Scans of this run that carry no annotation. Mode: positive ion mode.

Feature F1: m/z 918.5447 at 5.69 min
116.072 <2>, 120.087 <2>, 187.109 <3>, 274.124 <2>, 299.141 <2>, 355.265 <2>, 373.277 <2>, 489.279 <4>, 509.294 <3>, 510.255 <100>,
511.260 <24>, 511.321 <2>, 512.259 <4>, 544.267 <2>

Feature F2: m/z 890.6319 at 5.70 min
120.084 <7>, 353.274 <9>, 355.263 <8>, 373.269 <8>, 411.292 <37>, 429.297 <51>, 430.300 <14>, 431.283 <9>, 447.304 <12>, 482.345 <100>,
483.352 <34>, 485.308 <22>, 486.318 <7>, 487.311 <15>

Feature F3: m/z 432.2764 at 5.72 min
107.091 <21>, 111.083 <16>, 119.091 <21>, 133.104 <23>, 137.096 <17>, 147.120 <18>, 175.149 <23>, 181.049 <19>, 201.166 <26>, 236.156 <19>,
252.183 <22>, 260.171 <16>, 430.255 <27>, 432.280 <100>

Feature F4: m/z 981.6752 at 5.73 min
244.131 <3>, 337.253 <3>, 502.323 <9>, 520.338 <17>, 521.348 <11>, 538.353 <19>, 539.357 <9>, 556.360 <100>, 557.367 <37>, 558.369 <7>,
573.264 <5>, 573.388 <8>, 574.273 <3>, 578.349 <14>

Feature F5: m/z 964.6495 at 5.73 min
166.088 <13>, 229.147 <8>, 373.278 <8>, 502.325 <87>, 503.332 <60>, 520.340 <88>, 521.344 <47>, 538.355 <42>, 539.364 <17>, 553.323 <8>,
556.361 <100>, 557.367 <54>, 558.367 <12>, 578.337 <15>

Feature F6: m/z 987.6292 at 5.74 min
157.064 <4>, 177.060 <5>, 243.169 <5>, 357.209 <5>, 475.166 <7>, 502.331 <4>, 520.340 <5>, 539.352 <7>, 556.362 <11>, 557.344 <8>,
558.367 <13>, 578.343 <100>, 579.340 <44>, 580.366 <8>

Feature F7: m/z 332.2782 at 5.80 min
81.076 <31>, 93.076 <37>, 95.091 <100>, 105.073 <17>, 107.088 <46>, 109.104 <47>, 119.092 <22>, 121.104 <37>, 123.120 <19>, 131.090 <30>,
133.106 <21>, 135.118 <26>, 147.121 <22>, 161.135 <26>

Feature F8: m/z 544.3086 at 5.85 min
123.047 <48>, 135.116 <9>, 137.064 <12>, 147.048 <15>, 159.119 <12>, 184.069 <10>, 242.197 <9>, 305.247 <17>, 333.242 <100>, 334.246 <24>,
351.249 <11>, 358.234 <9>, 426.188 <9>, 506.355 <9>

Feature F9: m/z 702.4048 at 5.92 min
116.075 <5>, 126.022 <8>, 165.091 <5>, 229.157 <10>, 287.175 <11>, 333.176 <100>, 334.183 <22>, 362.267 <6>, 430.237 <5>, 446.272 <9>,
474.262 <8>, 475.254 <8>, 587.347 <9>, 588.329 <6>

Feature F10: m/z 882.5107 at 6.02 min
104.111 <7>, 105.115 <2>, 135.087 <2>, 184.072 <19>, 437.188 <6>, 438.218 <4>, 450.303 <4>, 465.239 <2>, 468.308 <100>, 469.309 <28>,
470.310 <5>, 470.346 <3>, 471.345 <2>, 490.292 <14>

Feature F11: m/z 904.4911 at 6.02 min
104.111 <13>, 120.085 <2>, 173.131 <2>, 217.023 <2>, 235.129 <2>, 243.126 <2>, 243.171 <2>, 247.191 <2>, 256.146 <2>, 431.212 <17>,
432.216 <5>, 490.289 <100>, 491.295 <22>, 492.278 <2>

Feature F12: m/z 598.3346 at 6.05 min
126.028 <11>, 145.109 <12>, 162.058 <97>, 163.060 <11>, 190.053 <99>, 191.052 <12>, 192.107 <12>, 208.061 <100>, 209.061 <33>, 337.259 <15>,
355.261 <59>, 423.250 <46>, 424.254 <17>, 462.268 <28>

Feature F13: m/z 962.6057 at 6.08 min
104.112 <16>, 184.076 <1>, 215.133 <1>, 357.273 <2>, 369.268 <1>, 481.233 <8>, 482.237 <1>, 518.321 <3>, 540.218 <2>, 540.303 <100>,
541.305 <25>, 542.318 <7>, 543.318 <2>

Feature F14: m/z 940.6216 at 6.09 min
104.112 <7>, 184.073 <12>, 445.294 <1>, 458.234 <2>, 500.316 <3>, 501.314 <1>, 516.303 <13>, 517.320 <4>, 518.257 <3>, 518.323 <100>,
519.325 <31>, 520.332 <3>, 521.319 <1>, 547.295 <3>

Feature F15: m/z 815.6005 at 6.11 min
159.116 <4>, 184.075 <7>, 227.176 <4>, 337.252 <7>, 338.257 <3>, 355.257 <3>, 357.275 <10>, 358.278 <6>, 369.277 <100>, 370.280 <25>,
387.287 <62>, 388.290 <24>, 393.260 <9>, 405.295 <5>

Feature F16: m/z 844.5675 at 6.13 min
151.154 <4>, 198.048 <4>, 216.064 <4>, 311.258 <75>, 312.260 <17>, 369.280 <25>, 387.284 <8>, 391.223 <9>, 392.231 <4>, 434.265 <25>,
435.271 <9>, 452.276 <100>, 453.276 <23>, 474.265 <4>

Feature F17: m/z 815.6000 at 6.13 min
93.049 <7>, 104.110 <9>, 147.110 <6>, 184.077 <18>, 213.164 <15>, 357.282 <14>, 369.280 <75>, 370.281 <20>, 371.288 <12>, 387.290 <100>,
388.289 <41>, 393.263 <18>, 394.263 <7>, 405.297 <12>

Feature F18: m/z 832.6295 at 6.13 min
299.264 <20>, 300.262 <13>, 369.277 <79>, 370.277 <13>, 387.290 <100>, 388.289 <15>, 405.296 <14>, 437.185 <32>, 440.271 <19>, 440.337 <28>,
441.339 <13>, 443.277 <15>, 445.289 <12>, 516.298 <14>

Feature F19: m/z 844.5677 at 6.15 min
104.112 <8>, 142.024 <6>, 311.256 <73>, 312.269 <9>, 387.286 <10>, 434.258 <14>, 435.273 <7>, 452.276 <100>, 453.269 <30>, 454.280 <8>,
457.229 <7>, 516.303 <33>, 517.339 <9>, 532.293 <7>

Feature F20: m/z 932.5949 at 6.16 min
104.112 <31>, 184.071 <7>, 457.232 <11>, 481.228 <9>, 494.325 <51>, 495.325 <8>, 496.321 <4>, 516.299 <34>, 517.306 <15>, 538.283 <8>,
540.306 <100>, 541.309 <24>, 542.321 <13>, 543.335 <4>

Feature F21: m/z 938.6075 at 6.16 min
104.111 <13>, 184.076 <3>, 285.216 <1>, 457.232 <13>, 458.237 <3>, 494.322 <6>, 495.322 <2>, 516.204 <1>, 516.304 <100>, 517.308 <30>,
518.307 <7>, 519.309 <2>, 544.273 <2>, 547.315 <1>

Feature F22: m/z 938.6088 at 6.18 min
104.111 <15>, 121.107 <3>, 358.280 <4>, 457.232 <13>, 482.313 <3>, 494.322 <12>, 495.325 <3>, 516.304 <100>, 517.302 <18>, 518.312 <12>,
519.319 <3>, 542.314 <6>, 543.320 <4>, 547.281 <6>

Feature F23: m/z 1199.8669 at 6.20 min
130.073 <5>, 415.279 <100>, 416.285 <23>, 433.290 <19>, 433.330 <5>, 434.303 <8>, 494.323 <19>, 495.327 <5>, 516.299 <27>, 517.298 <5>,
786.587 <8>, 807.567 <66>, 808.582 <37>, 809.581 <6>

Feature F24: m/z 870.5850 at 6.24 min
184.079 <3>, 306.282 <2>, 337.271 <100>, 338.276 <20>, 339.278 <4>, 415.283 <2>, 460.274 <2>, 478.290 <39>, 479.232 <3>, 479.291 <2>,
480.301 <2>, 500.278 <2>, 516.300 <3>, 517.311 <2>

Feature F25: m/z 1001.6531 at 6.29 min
104.111 <10>, 184.075 <100>, 464.307 <5>, 482.324 <82>, 483.327 <24>, 504.305 <19>, 516.302 <7>, 520.337 <98>, 521.340 <38>, 522.341 <5>,
542.322 <30>, 544.333 <6>, 623.435 <6>, 1001.661 <26>

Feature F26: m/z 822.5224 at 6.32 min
104.110 <11>, 146.985 <13>, 149.090 <6>, 184.070 <16>, 263.233 <7>, 313.154 <6>, 337.275 <13>, 360.257 <7>, 483.246 <11>, 484.249 <18>,
504.301 <7>, 522.251 <8>, 542.320 <100>, 543.321 <18>

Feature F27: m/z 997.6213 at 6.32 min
184.074 <55>, 185.076 <4>, 478.294 <8>, 479.291 <3>, 482.322 <4>, 500.271 <5>, 516.304 <5>, 518.319 <5>, 520.337 <100>, 521.340 <22>,
522.253 <13>, 522.338 <5>, 523.262 <3>, 542.322 <3>

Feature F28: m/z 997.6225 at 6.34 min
104.112 <3>, 184.075 <24>, 185.079 <2>, 478.292 <4>, 500.272 <3>, 502.326 <2>, 516.304 <2>, 520.339 <100>, 521.343 <31>, 522.252 <6>,
522.340 <5>, 523.258 <2>, 542.326 <3>, 543.325 <1>

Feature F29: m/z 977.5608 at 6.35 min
104.111 <11>, 184.078 <12>, 337.271 <24>, 361.274 <21>, 457.240 <15>, 478.291 <52>, 500.272 <100>, 501.274 <22>, 502.288 <58>, 504.305 <16>,
520.336 <30>, 521.345 <10>, 542.320 <37>, 543.314 <11>

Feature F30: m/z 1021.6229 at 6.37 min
104.111 <9>, 184.075 <5>, 185.078 <1>, 483.246 <2>, 502.324 <3>, 504.302 <2>, 520.339 <100>, 521.280 <1>, 521.342 <29>, 522.344 <6>,
542.319 <33>, 543.323 <10>, 544.337 <9>, 545.341 <2>

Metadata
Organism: Mus musculus
MS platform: maXis 4G
Material: ileum
Treatment: glycocholic acid gavage
Extract: methanol-water (7:3)
Project: Bile acids gavage experiment
